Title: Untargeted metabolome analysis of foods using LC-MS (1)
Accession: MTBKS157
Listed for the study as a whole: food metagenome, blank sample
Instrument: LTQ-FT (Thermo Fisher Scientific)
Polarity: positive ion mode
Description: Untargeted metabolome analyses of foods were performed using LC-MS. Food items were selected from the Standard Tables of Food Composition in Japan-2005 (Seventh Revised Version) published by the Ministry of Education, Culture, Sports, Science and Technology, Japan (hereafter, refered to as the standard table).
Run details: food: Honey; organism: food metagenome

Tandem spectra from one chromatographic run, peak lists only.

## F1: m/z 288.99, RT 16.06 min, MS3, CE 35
271.067(100)
261.055(31)
253.014(30)
211.153(26)
144.819(23)
229.014(22)
126.999(19)
241.240(18)
223.066(18)
180.755(16)
199.148(14)
185.064(12)
120.842(11)
258.986(9)
243.052(9)
172.971(8)
168.964(8)
234.627(7)
247.161(7)
128.963(7)
170.727(6)
216.872(5)
98.921(5)
165.226(5)
155.096(5)
156.704(4)
84.999(4)
226.892(4)

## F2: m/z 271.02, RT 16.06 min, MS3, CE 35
178.908(100)
193.045(87)
211.133(81)
253.234(77)
126.985(76)
225.203(69)
181.223(55)
148.965(51)
185.258(49)
134.967(46)
229.233(45)
241.068(40)
217.223(39)
173.000(38)
243.159(36)
98.991(34)
141.242(31)
207.135(30)
235.256(30)
205.153(27)
165.084(19)
183.172(15)
203.122(15)
212.992(8)

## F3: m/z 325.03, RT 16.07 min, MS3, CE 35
288.930(100)
307.066(55)
259.066(49)
297.200(43)
262.903(31)
199.053(23)
150.280(19)
181.024(17)
279.486(14)
162.577(10)
198.141(10)
178.049(9)
234.953(8)
193.080(8)
270.875(8)
295.194(7)
225.271(6)
247.330(6)
191.111(4)

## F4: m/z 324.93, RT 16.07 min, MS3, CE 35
288.775(100)
246.703(13)
258.928(11)
216.532(6)
253.019(6)
162.719(5)
240.759(5)
306.255(4)
166.826(3)
297.206(3)

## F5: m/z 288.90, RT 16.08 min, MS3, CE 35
243.296(100)
253.230(70)
108.676(61)

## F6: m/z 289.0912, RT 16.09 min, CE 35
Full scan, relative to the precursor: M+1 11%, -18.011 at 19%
270.981(100)
252.966(50)
126.909(41)
144.953(16)
225.095(14)
243.027(12)
260.996(10)
211.061(9)
198.902(6)
222.936(6)
241.063(6)
168.999(6)
229.018(5)
181.089(5)
234.975(4)
193.191(4)
165.059(4)
96.947(3)
217.041(3)
162.995(3)

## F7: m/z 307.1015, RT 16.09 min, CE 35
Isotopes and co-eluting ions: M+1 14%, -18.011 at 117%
289.106(100)
271.054(56)
260.995(17)
144.920(16)
241.072(14)
229.076(13)
253.111(12)
163.010(12)
199.072(11)
126.906(9)
243.072(8)
279.092(8)
258.979(7)
210.966(6)
116.898(6)
204.006(5)
217.088(4)
225.003(4)
277.106(4)
203.040(4)
247.083(3)

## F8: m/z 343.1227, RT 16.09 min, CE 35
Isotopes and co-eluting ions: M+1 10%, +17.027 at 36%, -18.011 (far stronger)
325.021(100)
288.993(46)
326.070(45)
306.944(41)
270.958(22)
289.984(20)
258.964(18)
253.061(15)
199.061(13)
216.869(7)
228.928(7)
180.850(6)
271.961(4)
126.883(4)
315.130(4)
277.012(4)
240.782(3)
162.854(3)
307.869(3)
297.090(3)

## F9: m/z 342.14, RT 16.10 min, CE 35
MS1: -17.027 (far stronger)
325.054(100)
288.863(34)
324.344(17)
270.840(17)
288.177(6)
307.018(4)
126.974(4)
144.925(3)

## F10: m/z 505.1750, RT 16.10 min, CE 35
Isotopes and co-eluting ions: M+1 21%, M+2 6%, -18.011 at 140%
488.262(100)
182.032(31)
497.266(19)
470.267(16)
326.115(12)
165.111(9)
370.301(9)
371.071(9)
418.481(8)
377.374(7)
487.506(6)
427.718(6)
186.117(5)
344.247(5)
442.324(5)
410.422(5)
325.182(5)
425.377(5)
416.322(4)
460.657(4)
447.024(4)

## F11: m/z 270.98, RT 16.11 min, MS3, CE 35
253.178(100)
243.140(23)
127.014(17)
205.160(16)
222.986(11)
213.189(10)
209.349(10)
125.097(9)
193.004(6)
188.852(5)
111.176(5)
224.921(5)
235.270(5)
137.120(5)
211.045(5)
241.130(5)
215.209(4)
207.169(4)
227.179(3)
182.870(3)
175.041(3)
229.230(3)

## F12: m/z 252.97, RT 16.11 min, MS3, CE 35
235.083(100)
126.959(49)
207.067(41)
189.027(26)
177.003(14)
132.412(12)
185.128(12)
210.881(12)
222.833(10)
109.061(9)
193.101(8)
97.068(7)
135.100(4)
84.774(4)
148.754(4)
204.931(3)
